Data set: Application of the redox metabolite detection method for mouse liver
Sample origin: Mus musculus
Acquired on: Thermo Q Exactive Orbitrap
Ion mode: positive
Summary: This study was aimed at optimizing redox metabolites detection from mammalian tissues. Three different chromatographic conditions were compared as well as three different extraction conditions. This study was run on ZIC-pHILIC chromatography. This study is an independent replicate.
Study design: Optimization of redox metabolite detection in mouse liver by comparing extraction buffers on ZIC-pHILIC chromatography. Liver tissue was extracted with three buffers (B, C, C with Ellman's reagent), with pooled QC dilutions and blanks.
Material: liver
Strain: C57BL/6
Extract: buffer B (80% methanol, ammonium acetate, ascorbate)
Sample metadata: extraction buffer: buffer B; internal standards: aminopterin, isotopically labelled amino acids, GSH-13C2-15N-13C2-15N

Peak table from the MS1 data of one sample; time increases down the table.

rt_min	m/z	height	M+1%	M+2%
0.59	212.024	3.0e4	-	-
0.62	74.098	2.0e5	-	-
0.62	172.097	3.6e4	-	-
0.62	157.097	3.4e4	-	-
0.62	169.122	3.2e4	-	-
0.64	209.013	2.0e5	-	-
0.64	614.483	3.9e4	-	-
0.64	186.185	3.7e4	-	-
0.64	112.076	3.4e4	-	-
0.64	811.756	3.4e4	-	-
0.67	253.180	4.1e4	-	-
0.67	280.105	3.4e4	-	-
0.67	684.202	3.3e4	-	-
0.67	115.075	2.9e4	-	-
0.69	158.986	6.0e4	-	-
0.69	209.154	4.9e4	-	-
0.69	170.997	4.6e4	-	-
0.69	449.294	4.2e4	-	-
0.69	173.154	3.4e4	-	-
0.69	168.123	2.9e4	-	-
0.72	354.124	4.6e4	-	-
0.72	196.995	4.1e4	-	-
0.72	616.478	4.1e4	-	-
0.72	708.487	4.0e4	-	-
0.72	926.813	2.9e4	-	-
0.72	224.044	2.7e4	-	-
0.74	736.542	5.0e4	-	-
0.74	150.027	3.3e4	-	-
0.74	145.097	2.7e4	-	-
0.77	180.982	3.7e4	-	-
0.77	853.802	3.0e4	-	-
0.79	358.201	4.8e4	-	-
0.79	149.060	4.0e4	-	-
0.79	510.311	3.4e4	-	-
0.79	654.566	3.3e4	-	-
0.79	166.134	3.2e4	-	-
0.82	139.112	3.7e4	-	-
0.82	421.321	3.4e4	-	-
0.82	222.135	3.2e4	-	-
0.82	224.908	3.0e4	-	-
0.82	167.118	2.7e4	-	-
0.84	159.138	3.9e4	-	-
0.89	181.014	4.3e4	-	-
0.89	806.722	3.8e4	-	-
0.89	142.086	3.6e4	-	-
0.89	444.308	3.6e4	-	-
0.89	246.135	3.4e4	-	-
0.89	194.093	3.0e4	-	-
0.92	250.188	3.9e4	-	-
0.95	260.150	3.5e4	-	-
0.97	183.018	5.6e4	-	-
0.97	238.060	4.5e4	-	-
0.97	865.803	4.3e4	-	-
0.97	111.055	3.8e4	-	-
0.97	151.087	3.8e4	-	-
0.97	872.767	2.9e4	-	-
1.00	216.124	3.9e4	-	-
1.00	180.159	3.7e4	-	-
1.00	926.814	3.6e4	-	-
1.00	236.150	3.0e4	-	-
1.02	210.930	4.7e4	-	-
1.02	115.075	3.2e4	-	-
1.02	192.113	2.9e4	-	-
1.05	184.002	5.2e4	-	-
1.05	809.741	4.8e4	-	-
1.05	248.114	3.2e4	-	-
1.05	153.066	2.8e4	-	-
1.07	708.487	4.3e4	-	-
1.07	153.091	4.1e4	-	-
1.07	112.076	2.8e4	-	-
1.07	466.410	2.4e4	-	-
1.10	188.948	4.2e4	-	-
1.10	209.103	3.7e4	-	-
1.10	172.097	3.7e4	-	-
1.10	482.272	3.6e4	-	-
1.10	611.184	3.4e4	-	-
1.10	685.616	3.1e4	-	-
1.10	161.082	2.8e4	-	-
1.12	144.175	4.9e4	-	-
1.12	825.772	4.7e4	-	-
1.12	167.986	4.3e4	-	-
1.12	208.021	4.3e4	-	-
1.12	173.154	3.6e4	-	-
1.12	273.253	3.5e4	-	-
1.12	211.011	3.4e4	-	-
1.12	153.077	3.3e4	-	-
1.12	444.405	3.3e4	-	-
1.12	235.154	3.1e4	-	-
1.15	216.979	6.3e4	-	-
1.15	738.659	4.1e4	-	-
1.15	242.284	3.7e4	-	-
1.15	154.134	3.4e4	-	-
1.15	306.300	3.3e4	-	-
1.15	156.113	3.3e4	-	-
1.15	174.992	3.2e4	-	-
1.17	184.108	3.1e4	-	-
1.17	332.005	2.9e4	-	-
1.20	907.848	4.0e4	-	-
1.20	289.273	3.4e4	-	-
1.22	208.191	4.5e4	-	-
1.22	186.185	4.2e4	-	-
1.22	189.113	3.9e4	-	-
1.22	157.097	3.5e4	-	-
1.25	214.091	4.7e4	-	-
1.25	217.107	3.5e4	-	-
1.25	400.305	3.4e4	-	-
1.25	175.098	3.2e4	-	-
1.25	123.117	3.1e4	-	-
1.27	173.119	4.0e4	-	-
1.27	74.100	3.8e4	-	-
1.27	159.157	3.7e4	-	-
1.27	107.070	3.6e4	-	-
1.27	124.112	3.4e4	-	-
1.27	241.154	3.4e4	-	-
1.30	148.025	5.0e4	-	-
1.30	142.086	3.6e4	-	-
1.30	206.103	3.2e4	-	-
1.30	211.169	3.2e4	-	-
1.30	287.222	3.2e4	-	-
1.30	209.139	3.0e4	-	-
1.30	168.123	3.0e4	-	-
1.30	201.087	3.0e4	-	-
1.30	146.154	2.5e4	-	-
1.32	740.675	4.7e4	-	-
1.32	863.787	3.9e4	-	-
1.35	155.154	3.7e4	-	-
1.35	370.432	3.6e4	-	-
1.35	156.113	3.2e4	-	-
1.35	150.113	3.1e4	-	-
1.37	123.040	4.4e4	-	-
1.37	880.826	4.0e4	-	-
1.37	280.105	3.9e4	-	-
1.37	811.756	3.8e4	-	-
1.37	614.483	3.6e4	-	-
1.37	178.035	3.6e4	-	-
1.37	158.118	3.6e4	-	-
1.37	224.908	3.5e4	-	-
1.37	250.188	3.5e4	-	-
1.37	178.097	3.1e4	-	-
1.37	218.140	3.0e4	-	-
1.37	143.107	3.0e4	-	-
1.40	400.254	4.0e4	-	-
1.40	226.097	3.7e4	-	-
1.40	357.282	3.4e4	-	-
1.40	139.112	3.4e4	-	-
1.40	872.768	3.3e4	-	-
1.40	866.811	2.5e4	-	-
1.42	194.005	4.9e4	-	-
1.42	337.296	2.9e4	-	-
1.45	436.304	2.9e4	-	-
1.45	463.147	2.6e4	-	-
1.47	265.180	2.7e4	-	-
1.50	230.916	5.8e4	-	-
1.50	222.950	5.6e4	-	-
1.50	216.124	3.5e4	-	-
1.50	194.129	2.8e4	-	-
1.52	380.241	4.6e4	-	-
1.52	556.441	3.4e4	-	-
1.52	209.103	2.7e4	-	-
1.55	214.984	1.5e5	-	-
1.55	190.050	4.5e4	-	-
1.55	211.011	4.1e4	-	-
1.55	186.149	4.0e4	-	-
1.55	449.294	3.7e4	-	-
1.55	226.159	3.7e4	-	-
1.55	444.308	3.4e4	-	-
1.55	758.220	3.4e4	-	-
1.55	657.585	3.4e4	-	-
1.55	182.129	3.1e4	-	-
1.57	203.183	3.9e4	-	-
1.57	174.992	3.6e4	-	-
1.57	128.071	3.3e4	-	-
1.57	444.405	3.2e4	-	-
1.57	319.284	3.1e4	-	-
1.57	115.075	2.8e4	-	-
1.57	126.128	2.5e4	-	-
1.57	111.055	2.5e4	-	-
1.60	471.105	3.1e4	-	-
1.60	253.180	2.9e4	-	-
1.60	121.040	2.8e4	-	-
1.60	459.415	2.7e4	-	-
1.60	291.253	2.6e4	-	-
1.62	234.077	5.7e4	-	-
1.62	308.279	3.8e4	-	-
1.65	358.980	5.6e4	-	-
1.67	797.740	4.7e4	-	-
1.67	205.137	3.9e4	-	-
1.67	285.200	3.5e4	-	-
1.67	122.060	2.6e4	-	-
1.70	415.042	8.4e4	-	-
1.70	852.798	5.9e4	-	-
1.72	903.820	2.0e5	-	-
1.72	361.274	1.3e5	-	-
1.72	327.078	5.1e4	-	-
1.75	662.571	1.9e5	-	-
1.75	686.571	1.9e5	-	-
1.75	864.572	1.8e5	-	-
1.75	834.526	1.5e5	-	-
1.75	311.258	1.0e5	-	-
1.75	415.211	9.8e4	-	-
1.77	749.532	2.0e5	55	-
1.77	632.525	1.4e5	-	-
1.77	862.548	1.3e5	-	-
1.77	429.373	1.3e5	-	-
1.77	623.502	1.3e5	-	-
1.77	468.389	1.2e5	-	-
1.80	724.527	2.0e5	-	-
1.80	795.605	1.7e5	-	-
1.80	84.945	1.7e5	-	-
1.80	852.557	1.6e5	-	-
1.80	313.273	1.2e5	-	-
1.80	85.058	9.4e4	-	-
1.80	85.394	8.0e4	-	-
1.80	82.278	7.9e4	-	-
1.82	792.588	2.1e5	-	-
1.82	92.509	2.1e5	-	-
1.82	92.507	2.1e5	-	-
1.82	86.726	1.9e5	-	-
1.82	92.731	1.7e5	-	-
1.82	826.594	1.6e5	-	-
1.82	92.844	1.2e5	-	-
1.82	85.056	9.9e4	-	-
1.82	92.285	9.8e4	-	-
1.82	775.565	9.2e4	-	-
1.82	92.283	8.5e4	-	-
1.85	842.587	2.1e5	-	-
1.85	822.559	1.9e5	-	-
1.85	90.176	1.7e5	-	-
1.85	824.614	1.5e5	-	-
1.85	800.579	1.4e5	-	-
1.85	796.513	1.4e5	-	-
1.85	92.620	1.4e5	-	-
1.85	89.394	1.3e5	-	-
1.85	92.619	1.3e5	-	-
1.85	868.532	1.3e5	-	-
1.85	89.393	1.2e5	-	-
1.85	81.393	1.2e5	-	-
1.85	82.279	9.5e4	-	-
1.87	872.558	2.0e5	-	-
1.87	934.527	1.8e5	66	-
1.87	89.954	1.7e5	-	-
1.87	798.562	1.5e5	-	-
1.87	371.100	1.4e5	-	-
1.87	89.952	1.3e5	-	-
1.87	766.573	1.3e5	-	-
1.87	81.506	1.3e5	-	-
1.87	92.843	1.2e5	-	-
1.87	898.577	1.2e5	-	-
1.87	896.563	1.1e5	-	-
1.87	84.730	1.1e5	-	-
1.87	796.617	1.0e5	-	-
1.87	195.641	9.5e4	-	-
1.90	90.178	2.1e5	-	-
1.90	706.537	2.0e5	-	-
1.90	269.226	1.8e5	-	-
1.90	862.628	1.4e5	-	-
1.90	189.641	1.3e5	-	-
1.90	84.732	1.2e5	-	-
1.90	297.082	1.2e5	-	-
1.90	830.516	1.1e5	-	-
1.90	81.505	8.1e4	-	-
1.92	438.378	1.1e5	-	-
1.92	774.528	9.8e4	-	-
1.92	185.165	7.9e4	-	-
1.95	829.554	2.0e5	-	-
1.95	848.559	2.0e5	-	-
1.95	81.394	1.6e5	-	-
1.95	880.552	9.8e4	-	-
1.95	87.621	9.7e4	-	-
1.95	81.617	9.2e4	-	-
1.95	322.295	8.6e4	-	-
1.95	78.174	6.6e4	-	-
1.97	650.437	2.0e5	-	-
1.97	637.389	1.7e5	-	-
1.97	317.211	1.6e5	-	-
1.97	620.391	1.2e5	-	-
1.97	678.431	1.2e5	-	-
1.97	81.618	9.2e4	-	-
1.97	716.447	8.6e4	-	-
2.00	621.302	1.6e5	-	-
2.00	608.392	1.4e5	-	-
2.00	455.392	1.1e5	-	-
2.00	570.281	1.1e5	-	-
2.00	277.199	1.0e5	-	-
2.02	622.406	1.8e5	-	-
2.02	84.286	1.6e5	-	-
2.02	701.558	1.4e5	-	-
2.02	526.431	8.8e4	-	-
2.05	538.386	1.8e5	-	-
2.05	416.373	1.3e5	-	-
2.05	572.488	1.3e5	-	-
2.05	194.085	8.7e4	-	-
2.05	636.421	7.8e4	-	-
2.07	550.387	2.1e5	-	-
2.07	482.293	1.7e5	-	-
2.07	192.167	1.2e5	-	-
2.10	116.107	9.9e4	-	-
2.15	517.330	2.0e5	-	-
2.15	136.105	1.9e5	-	-
2.15	424.342	1.6e5	-	-
2.22	811.665	2.0e5	-	-
2.22	91.770	1.3e5	-	-
2.25	194.997	1.8e5	-	-
2.25	165.991	1.2e5	-	-
2.27	210.196	2.1e5	-	-
2.29	243.079	1.6e5	-	-
2.32	447.347	2.0e5	-	-
2.34	239.090	2.1e5	-	-
2.34	796.583	1.7e5	-	-
2.34	747.571	1.6e5	-	-
2.34	126.103	1.2e5	-	-
2.34	371.315	1.2e5	-	-
2.34	102.091	1.0e5	-	-
2.34	184.181	9.8e4	-	-
2.34	874.784	9.5e4	-	-
2.37	136.105	1.7e5	-	-
2.37	87.176	1.6e5	-	-
2.37	794.566	1.6e5	-	-
2.37	112.087	1.3e5	-	-
2.37	116.053	1.3e5	-	-
2.37	900.799	1.3e5	-	-
2.37	98.071	8.8e4	-	-
2.37	820.583	8.0e4	-	-
2.37	138.103	7.8e4	-	-
2.37	157.134	7.1e4	-	-
2.37	126.066	7.0e4	-	-
2.39	211.180	1.6e5	-	-
2.39	230.140	1.2e5	-	-
2.39	139.988	1.1e5	-	-
2.39	518.432	8.5e4	-	-
2.42	183.077	1.7e5	-	-
2.42	115.095	8.6e4	-	-
2.42	154.990	7.5e4	-	-
2.44	284.206	1.7e5	-	-
2.44	576.410	1.6e5	-	-
2.44	359.100	1.6e5	-	-
2.44	798.598	8.6e4	-	-
2.44	122.071	8.5e4	-	-
2.44	117.102	8.3e4	-	-
2.44	797.587	7.9e4	-	-
2.44	213.160	7.9e4	-	-
2.44	372.066	7.8e4	-	-
2.44	449.349	7.4e4	-	-
2.44	140.082	6.7e4	-	-
2.44	347.221	6.3e4	-	-
2.47	267.107	1.6e5	-	-
2.47	256.175	1.5e5	-	-
2.47	203.055	1.4e5	-	-
2.47	244.081	1.3e5	-	-
2.47	350.326	1.2e5	-	-
2.47	166.098	1.2e5	-	-
2.47	115.964	1.1e5	-	-
2.47	455.754	1.1e5	-	-
2.47	454.746	8.8e4	-	-
2.47	150.103	6.8e4	-	-
2.49	295.120	1.7e5	-	-
2.49	796.524	1.5e5	-	-
2.49	269.226	1.2e5	-	-
2.49	610.540	7.9e4	-	-
2.49	434.749	7.2e4	-	-
2.49	684.202	5.8e4	-	-
2.52	128.107	1.1e5	-	-
2.52	111.092	8.5e4	-	-
2.52	326.378	7.0e4	-	-
2.52	139.050	6.6e4	-	-
2.54	212.149	1.2e5	-	-
2.54	798.538	1.1e5	-	-
2.54	312.362	8.9e4	-	-
2.54	570.457	6.8e4	-	-
2.54	155.118	6.6e4	-	-
2.54	107.070	5.2e4	-	-
2.57	240.180	2.0e5	-	-
2.57	228.096	1.2e5	-	-
2.57	394.352	1.2e5	-	-
2.57	261.242	8.5e4	-	-
2.57	191.063	6.4e4	-	-
2.57	289.274	5.4e4	-	-
2.57	468.390	5.2e4	-	-
2.59	274.201	1.8e5	-	-
2.59	822.754	1.3e5	-	-
2.59	343.087	1.3e5	-	-
2.59	298.347	1.0e5	-	-
2.59	186.113	8.7e4	-	-
2.59	177.113	8.0e4	-	-
2.59	708.488	6.2e4	-	-
2.59	138.066	4.4e4	-	-
2.62	219.095	6.8e4	-	-
2.62	229.154	6.5e4	-	-
2.62	185.092	6.3e4	-	-
2.62	87.175	6.1e4	-	-
2.62	546.464	5.8e4	-	-
2.62	164.053	5.7e4	-	-
2.64	209.013	1.1e5	-	-
2.64	824.768	8.1e4	-	-
2.64	223.101	6.7e4	-	-
2.64	128.082	5.0e4	-	-
2.67	199.071	1.4e5	-	-
2.67	221.024	1.3e5	-	-
2.67	181.026	9.6e4	-	-
2.67	141.066	9.4e4	-	-
